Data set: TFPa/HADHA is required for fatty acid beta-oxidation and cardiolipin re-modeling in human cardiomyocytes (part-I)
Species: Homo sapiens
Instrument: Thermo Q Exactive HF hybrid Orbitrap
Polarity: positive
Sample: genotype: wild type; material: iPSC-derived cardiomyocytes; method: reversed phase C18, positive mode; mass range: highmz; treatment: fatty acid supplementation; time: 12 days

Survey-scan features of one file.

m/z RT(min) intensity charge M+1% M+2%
1542.028 3.89 3.5e5 1 93 45
1665.931 3.89 2.0e5 1 108 93
1608.475 3.89 1.8e5 1 84 31
1631.975 3.89 1.3e5 1 112 -
1601.957 3.89 1.3e5 1 93 61
1559.056 3.89 1.1e5 1 84 39
1240.706 3.89 9.6e4 2 129 -
1723.890 3.89 8.6e4 1 106 -
1637.454 3.89 8.2e4 2 101 -
1579.975 3.89 7.6e4 1 96 50
1596.977 3.89 7.1e4 2 154 -
1605.467 3.89 7.1e4 2 126 -
1524.014 3.89 7.0e4 1 94 50
1994.231 3.89 6.8e4 1 84 37
1269.686 3.89 6.7e4 2 149 -
1993.730 3.89 6.3e4 1 116 78
1666.433 3.89 5.8e4 1 124 105
1300.165 3.89 5.5e4 1 74 42
1750.902 3.89 5.2e4 1 92 73
1617.466 3.89 5.0e4 1 61 -
1635.446 3.89 4.8e4 1 43 -
1694.917 3.89 4.7e4 1 105 92
1648.952 3.89 4.7e4 1 101 88
1569.062 3.89 4.5e4 1 90 -
1613.451 3.89 4.1e4 1 69 -
1675.950 3.89 3.8e4 1 101 -
1686.922 3.89 3.8e4 1 72 79
1704.909 3.89 3.7e4 - - -
1744.878 3.89 3.7e4 1 78 86
1312.675 3.90 4.5e4 - - -
1299.164 3.90 3.7e4 - - -
1781.844 3.90 3.7e4 - - -
1247.728 3.91 3.9e4 1 59 -
1271.641 3.94 4.4e4 1 71 57
1213.684 3.94 1.5e5 1 67 27
1282.673 4.05 4.6e4 1 65 -
1207.643 4.05 4.3e4 1 62 38
1313.606 4.05 1.0e5 1 82 99
1256.149 4.05 4.1e4 1 103 73
1763.554 4.05 3.7e4 1 71 -
1255.648 4.05 2.9e5 1 69 57
1226.668 4.05 7.4e4 2 112 -
1200.699 4.05 6.0e4 - - -
1249.631 4.05 5.5e4 1 59 64
1239.416 4.05 5.4e4 - - -
1373.563 4.05 5.0e4 1 64 51
1265.674 4.05 4.5e4 1 65 27
1295.661 4.05 4.4e4 1 64 29
1317.628 4.05 4.3e4 1 49 -
1213.661 4.05 3.9e4 1 61 -
1239.918 4.06 4.3e4 - - -
1371.563 4.06 4.1e4 - - -
1340.629 4.06 4.0e4 - - -
1216.902 4.11 6.5e4 1 106 -
1217.404 4.12 8.9e4 1 38 7
1268.437 4.14 4.4e4 - - -
1201.721 4.14 4.7e4 1 66 28
1267.755 4.14 8.7e4 1 69 33
1319.972 4.14 3.7e4 - - -
1559.969 4.15 5.6e4 1 83 45
1566.025 4.15 2.2e5 1 94 -
1588.007 4.15 1.9e5 1 97 -
1520.071 4.15 1.8e5 1 100 53
1609.989 4.15 1.7e5 1 88 55
1542.050 4.15 1.2e5 1 97 -
1470.054 4.15 1.1e5 1 92 45
1686.029 4.15 7.2e4 1 93 54
1546.085 4.15 6.9e4 1 80 47
1492.033 4.15 6.8e4 1 82 63
1516.009 4.15 6.4e4 1 95 53
1537.989 4.15 5.7e4 1 86 61
1591.021 4.15 5.3e4 - - -
1600.009 4.15 4.5e4 1 78 84
1667.943 4.15 4.4e4 1 105 -
1695.973 4.15 4.1e4 1 58 62
1603.973 4.15 3.7e4 1 101 86
1638.021 4.15 2.1e5 1 83 45
1660.007 4.15 1.3e5 1 115 59
1643.064 4.15 1.0e5 - - -
1664.043 4.15 9.7e4 1 96 58
1717.962 4.15 3.7e4 1 110 97
1616.040 4.16 2.2e5 1 85 -
1591.908 4.16 4.8e4 1 116 -
1497.014 4.16 4.3e4 - - -
1642.057 4.16 1.3e5 - - -
1544.048 4.16 1.2e5 1 83 -
1208.720 4.16 6.4e4 1 105 -
1283.637 4.16 5.9e4 - - -
1644.071 4.16 5.7e4 1 42 -
1637.863 4.17 1.9e5 1 101 97
1595.064 4.17 1.4e5 - - -
1499.098 4.17 5.9e4 - - -
1622.079 4.17 3.9e4 - - -
1476.034 4.17 3.9e4 - - -
1615.882 4.18 2.6e5 1 91 45
1710.856 4.18 1.9e5 1 59 -
1713.891 4.18 1.8e5 1 112 83
1245.918 4.18 1.6e5 2 144 -
1234.738 4.18 9.2e4 1 88 57
1736.886 4.18 6.4e4 - - -
1691.912 4.18 3.6e5 1 98 44
1817.676 4.18 2.9e5 1 91 102
1281.629 4.18 2.0e5 1 98 -
1760.435 4.18 1.9e5 - - -
1682.920 4.18 1.9e5 1 99 66
1828.708 4.18 1.5e5 - - -
1648.889 4.18 8.0e4 - - -
1738.461 4.19 2.4e5 - - -
1757.057 4.19 1.8e5 - - -
1768.793 4.19 1.3e5 1 137 80
1297.452 4.19 1.1e5 1 73 -
1347.328 4.20 1.5e5 - - -
1795.778 4.20 1.5e5 - - -
1474.355 4.20 1.5e5 2 222 -
1539.517 4.20 1.0e5 - - -
1539.800 4.20 6.2e4 - - -
1347.982 4.20 4.7e4 2 200 -
1427.885 4.20 3.9e5 1 87 63
1685.862 4.20 2.5e5 1 110 -
1795.790 4.20 1.3e5 - - -
1618.054 4.20 1.3e5 1 88 70
1276.445 4.20 1.1e5 - - -
1623.892 4.20 9.7e4 1 114 -
1596.066 4.21 1.4e5 1 110 29
1553.065 4.21 8.6e4 - - -
1207.652 4.21 8.1e4 - - -
1413.871 4.21 8.0e4 1 125 -
1273.876 4.21 7.6e4 - - -
1520.045 4.21 7.2e4 - - -
1474.085 4.21 6.7e4 1 145 -
1528.048 4.22 3.4e5 1 137 -
1649.434 4.22 9.5e4 - - -
1539.659 4.22 9.4e4 - - -
1315.750 4.22 9.2e4 1 104 -
1347.080 4.22 6.5e4 - - -
1297.737 4.22 5.4e4 1 83 -
1582.050 4.22 4.7e4 - - -
1539.231 4.22 1.1e5 - - -
1542.024 4.22 7.5e4 1 86 -
1621.958 4.22 7.4e4 1 57 -
1538.800 4.22 4.6e4 - - -
1646.432 4.22 3.8e4 - - -
1585.011 4.23 1.0e5 1 59 -
1496.065 4.23 1.0e5 1 102 43
1610.501 4.23 6.5e4 - - -
1538.947 4.23 5.6e4 - - -
1988.778 4.23 4.9e4 1 40 -
1605.989 4.23 1.2e5 1 101 68
1612.505 4.23 1.2e5 1 75 26
1595.051 4.23 6.7e4 - - -
1601.006 4.23 6.2e4 2 152 -
1988.283 4.23 5.0e4 1 62 -
1636.000 4.23 4.5e4 1 100 -
1617.486 4.23 4.4e4 - - -
1598.989 4.23 3.7e4 - - -
1244.230 4.23 6.6e4 1 86 26
1638.978 4.23 4.1e4 - - -
1670.468 4.23 3.9e4 2 319 -
1611.001 4.23 3.9e4 - - -
1539.375 4.24 1.4e5 - - -
1523.027 4.24 1.4e5 1 78 39
1539.088 4.24 8.8e4 - - -
1499.028 4.24 7.4e4 1 108 -
1214.751 4.24 6.7e4 2 128 -
1641.488 4.24 6.5e4 1 94 52
1346.953 4.24 5.9e4 - - -
1641.996 4.24 5.6e4 2 110 -
1626.004 4.24 4.8e4 1 87 78
1728.917 4.24 4.8e4 1 110 75
1545.013 4.24 4.5e4 - - -
1641.035 4.24 4.5e4 - - -
1647.981 4.24 4.3e4 1 106 -
1273.212 4.24 4.1e4 2 125 -
1346.701 4.24 4.0e4 - - -
1243.752 4.25 3.2e5 1 67 31
1274.942 4.25 1.0e5 2 157 -
1655.504 4.25 7.9e4 1 70 -
1604.023 4.25 6.8e4 1 90 -
1645.020 4.25 6.2e4 - - -
1257.750 4.25 5.8e4 2 146 -
1709.965 4.25 5.3e4 1 83 -
1732.954 4.25 4.3e4 - - -
1325.974 4.25 4.0e4 2 185 -
1685.974 4.25 4.0e4 - - -
1651.993 4.25 3.8e4 2 132 -
1698.006 4.26 2.5e5 1 99 62
1691.992 4.26 7.0e4 1 94 68
1687.516 4.26 6.6e4 1 67 -
1688.018 4.26 6.1e4 - - -
1757.971 4.26 6.1e4 - - -
1698.509 4.26 5.5e4 1 96 -
1676.524 4.26 3.8e4 - - -
1715.998 4.26 3.7e4 - - -
1730.516 4.26 1.0e5 - - -
1300.751 4.26 8.4e4 2 157 -
1741.503 4.26 7.2e4 1 80 -
1727.502 4.26 5.7e4 1 77 -
1298.244 4.26 5.5e4 1 56 -
1739.513 4.26 4.5e4 - - -
1609.021 4.26 4.4e4 - - -
1798.961 4.26 3.8e4 - - -
1347.202 4.27 5.9e4 - - -
1767.972 4.27 4.4e4 1 67 -
1349.228 4.27 4.0e4 - - -
1749.879 4.27 3.8e4 1 120 -
1719.521 4.28 9.4e4 1 103 74
1731.014 4.28 8.9e4 1 61 -
1778.490 4.28 6.1e4 2 272 -
1767.483 4.28 5.5e4 1 87 -
1789.975 4.28 4.9e4 1 72 74
1705.059 4.28 4.8e4 - - -
1370.221 4.28 4.2e4 2 98 -
1632.059 4.28 3.5e5 1 97 48
1527.063 4.28 3.4e5 1 98 48
1735.092 4.28 3.3e5 1 105 54
1550.048 4.28 2.0e5 1 64 28
1762.525 4.28 1.9e5 1 85 31
1756.002 4.28 1.3e5 1 96 52
1777.987 4.28 1.2e5 1 141 74
1341.244 4.28 1.0e5 1 53 -
1303.960 4.28 9.8e4 2 160 -
1415.885 4.28 9.8e4 1 107 54
1553.075 4.28 8.8e4 1 94 52
1780.995 4.28 8.2e4 1 120 -
1751.021 4.28 8.1e4 2 148 -
1649.088 4.28 8.0e4 1 107 49
1690.024 4.28 8.0e4 1 95 -
1731.519 4.28 7.7e4 - - -
1373.233 4.28 7.4e4 2 96 -
1781.498 4.28 7.1e4 2 139 -
1668.045 4.28 7.0e4 1 88 55
1477.046 4.28 6.8e4 1 75 47
1575.058 4.28 5.9e4 - - -
1482.052 4.28 5.8e4 1 87 -
1769.992 4.28 5.2e4 2 144 -
1749.011 4.28 5.1e4 - - -
1799.972 4.28 5.1e4 - - -
1563.048 4.28 5.1e4 1 97 56
1727.019 4.28 5.0e4 1 91 -
1746.484 4.28 4.4e4 1 83 -
1309.742 4.28 4.4e4 2 110 -
1712.000 4.28 4.3e4 1 96 -
1746.984 4.28 3.9e4 - - -
1733.985 4.28 3.9e4 - - -
1508.068 4.28 3.0e5 1 92 47
1635.048 4.28 2.8e5 1 92 48
1613.065 4.28 2.3e5 1 113 72
1343.751 4.28 1.5e5 2 141 -
1458.049 4.28 1.2e5 1 85 46
1330.246 4.28 9.1e4 2 81 -
1332.759 4.28 8.7e4 2 139 -
1841.965 4.28 8.3e4 1 91 81
1341.746 4.28 7.7e4 - - -
1280.764 4.28 7.2e4 2 99 -
1759.007 4.28 6.6e4 2 112 -
1775.994 4.28 5.5e4 - - -
1767.496 4.28 5.4e4 1 87 -
1355.997 4.28 5.4e4 - - -
1534.083 4.28 4.9e4 1 85 39
1338.232 4.28 4.9e4 1 68 -
1577.075 4.28 4.6e4 1 85 -
1586.030 4.28 4.5e4 1 123 89
1693.016 4.28 4.3e4 - - -
1374.738 4.28 4.2e4 - - -
1708.002 4.28 4.0e4 - - -
1756.507 4.28 4.0e4 2 326 -
1784.507 4.29 1.1e5 1 89 -
1715.001 4.29 4.6e4 - - -
1369.716 4.29 3.7e4 1 110 -
1355.496 4.29 7.6e4 - - -
1768.052 4.29 7.2e4 - - -
1305.966 4.29 3.9e4 - - -
1777.483 4.29 3.7e4 - - -
1329.743 4.30 6.0e4 - - -
1280.263 4.30 5.3e4 - - -
1374.236 4.30 5.3e4 - - -
1747.989 4.30 4.2e4 - - -
1780.494 4.30 3.9e4 - - -
1305.464 4.30 6.3e4 - - -
1732.527 4.30 6.2e4 - - -
1786.518 4.30 5.5e4 2 225 -
1844.977 4.30 5.3e4 - - -
1800.975 4.30 5.0e4 1 78 78
1750.507 4.30 4.4e4 - - -
1836.941 4.30 4.2e4 1 108 -
1331.748 4.30 4.0e4 - - -
1309.238 4.30 4.0e4 - - -
1277.755 4.30 3.9e4 - - -
1783.497 4.30 3.9e4 - - -
1839.952 4.30 3.9e4 - - -
1808.962 4.30 3.9e4 - - -
1723.028 4.30 3.8e4 1 158 -
1743.517 4.30 3.8e4 - - -
1810.026 4.31 1.9e5 1 101 70
1716.042 4.31 1.4e5 1 102 -
1702.035 4.31 9.4e4 1 92 62
1694.059 4.31 8.7e4 1 84 45
1738.014 4.31 8.4e4 1 101 -
1775.521 4.31 6.6e4 1 82 -
1760.999 4.31 6.6e4 - - -
1776.035 4.31 5.9e4 - - -
1725.015 4.31 5.5e4 1 94 -
1356.763 4.31 5.5e4 2 135 -
1819.966 4.31 4.4e4 1 83 -
1788.033 4.31 3.1e5 1 90 54
1683.059 4.31 7.0e4 - - -
1662.066 4.31 6.1e4 - - -
1783.010 4.31 5.9e4 - - -
1803.997 4.31 5.8e4 1 104 89
1345.764 4.31 5.8e4 2 93 -
1788.540 4.31 5.6e4 - - -
1799.026 4.31 5.3e4 - - -
1797.522 4.31 4.7e4 - - -
1867.979 4.31 4.4e4 1 104 91
1828.008 4.32 4.3e4 1 73 -
1777.031 4.32 5.9e4 1 104 -
1680.055 4.33 2.3e5 1 94 53
1791.047 4.33 9.4e4 - - -
1789.549 4.33 8.3e4 1 105 43
1811.536 4.33 8.0e4 2 166 -
1371.782 4.33 7.9e4 2 125 -
1824.021 4.33 7.4e4 1 117 -
1842.009 4.33 5.0e4 - - -
1787.528 4.33 5.0e4 - - -
1846.990 4.33 4.8e4 1 101 80
1893.992 4.33 4.6e4 1 102 94
1798.526 4.33 4.5e4 - - -
1387.748 4.33 4.5e4 2 127 -
1808.522 4.33 4.2e4 - - -
1833.516 4.33 4.2e4 2 157 -
1346.770 4.33 4.2e4 2 122 -
1821.014 4.33 4.1e4 - - -
1830.512 4.33 4.0e4 2 277 -
1887.974 4.33 3.8e4 1 80 71
1611.041 4.33 3.8e4 1 110 -
1866.995 4.33 3.7e4 - - -
1411.751 4.33 3.7e4 2 129 -
1836.037 4.34 3.7e5 1 117 66
1765.040 4.34 2.3e5 - - -
1814.556 4.34 1.6e5 1 69 28
1808.034 4.34 1.3e5 1 113 -
1382.775 4.34 1.1e5 2 147 -
1358.275 4.34 1.1e5 2 83 -
1737.108 4.34 1.1e5 - - -
1692.039 4.34 1.0e5 1 73 -
1830.018 4.34 1.0e5 1 105 56
1800.541 4.34 9.9e4 2 116 -
1836.535 4.34 9.1e4 - - -
1596.081 4.34 7.5e4 - - -
1798.010 4.34 7.0e4 - - -
1822.531 4.34 6.9e4 2 126 -
1379.765 4.34 4.9e4 1 124 -
1221.740 4.34 4.7e4 1 47 -
1696.062 4.34 4.6e4 - - -
1598.086 4.34 3.9e4 - - -
1780.542 4.34 3.8e4 - - -
1574.099 4.34 4.0e4 - - -
1368.773 4.35 4.5e4 2 158 -
1805.049 4.35 4.5e4 - - -
1706.071 4.35 3.9e5 1 107 67
1669.052 4.35 1.5e5 1 109 65
1503.062 4.35 9.7e4 1 107 53
1620.063 4.35 9.5e4 1 72 50
1804.565 4.35 7.0e4 - - -
1644.064 4.35 6.3e4 1 93 68
1778.547 4.35 5.4e4 - - -
1784.031 4.35 5.1e4 - - -
1590.067 4.35 4.9e4 - - -
1577.071 4.35 4.7e4 1 54 -
1534.083 4.35 4.7e4 - - -
1841.507 4.35 4.4e4 - - -
1385.520 4.35 4.2e4 - - -
1384.776 4.35 3.8e4 - - -
1820.031 4.35 3.7e4 - - -
1780.015 4.35 3.7e4 - - -
1787.128 4.35 4.3e5 1 91 -
1615.080 4.35 4.0e5 1 88 51
1529.078 4.35 3.6e5 1 95 45
1553.076 4.35 2.5e5 1 76 33
1684.088 4.35 2.1e5 1 91 49
1579.095 4.35 1.3e5 1 93 59
1332.979 4.35 1.2e5 2 138 -
1665.097 4.35 1.1e5 1 116 73
1484.068 4.35 1.0e5 1 93 54
1738.082 4.35 8.6e4 - - -
1689.082 4.35 8.1e4 - - -
1334.484 4.35 7.8e4 - - -
1739.121 4.35 7.7e4 - - -
1604.095 4.35 7.3e4 1 63 -
1244.784 4.35 6.9e4 - - -
1597.081 4.35 6.5e4 - - -
1419.085 4.35 6.4e4 1 54 -
1565.060 4.35 5.9e4 1 70 -
1701.119 4.35 5.9e4 1 85 -
1619.050 4.35 5.3e4 - - -
1714.012 4.35 5.0e4 - - -
1833.531 4.35 4.5e4 - - -
1819.521 4.35 4.1e4 1 77 -
1380.268 4.35 6.8e4 1 48 -
1837.533 4.35 5.8e4 1 64 -
